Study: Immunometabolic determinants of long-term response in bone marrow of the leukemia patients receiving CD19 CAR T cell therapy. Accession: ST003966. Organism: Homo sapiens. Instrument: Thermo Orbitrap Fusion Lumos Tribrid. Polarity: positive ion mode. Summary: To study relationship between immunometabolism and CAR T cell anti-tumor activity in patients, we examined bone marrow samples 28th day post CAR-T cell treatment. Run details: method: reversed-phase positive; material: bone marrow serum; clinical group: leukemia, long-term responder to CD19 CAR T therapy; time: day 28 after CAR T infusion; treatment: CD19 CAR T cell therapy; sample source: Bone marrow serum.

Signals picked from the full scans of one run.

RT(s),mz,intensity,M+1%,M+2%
624,704.009,1.2e6,-,-
624,122.096,2.3e6,-,-
624,339.289,1.7e6,-,-
624,131.533,1.4e6,-,-
624,291.890,9.4e5,-,-
624,798.567,8.5e5,94,-
624,506.360,8.4e5,-,-
624,384.347,8.3e5,-,-
624,321.279,7.2e5,-,-
624,167.986,7.0e5,-,-
624,684.473,6.0e5,-,-
625,502.374,3.5e6,29,-
625,208.015,1.6e6,-,-
625,312.162,9.0e5,-,-
625,829.613,7.0e5,-,-
625,405.152,6.3e5,-,-
625,324.147,6.1e5,-,-
625,458.348,2.8e6,23,-
625,760.577,2.7e6,36,-
625,441.321,8.0e5,-,-
625,442.353,6.5e5,-,-
626,521.420,1.9e6,-,-
626,703.508,1.9e6,31,-
626,414.322,9.3e5,-,-
626,486.379,6.8e5,-,-
627,228.232,4.4e6,-,-
627,101.509,2.7e6,-,-
627,535.400,1.6e6,54,-
627,421.256,8.8e5,-,-
627,512.467,7.7e5,-,-
627,608.448,1.9e6,54,-
627,380.301,1.0e6,-,-
627,732.549,9.1e5,-,-
628,178.289,3.0e6,-,-
628,526.377,2.1e6,-,-
628,627.295,1.2e6,-,-
628,333.914,1.2e6,-,-
628,538.483,1.1e6,-,-
628,681.494,1.1e6,84,-
628,403.136,1.1e6,-,-
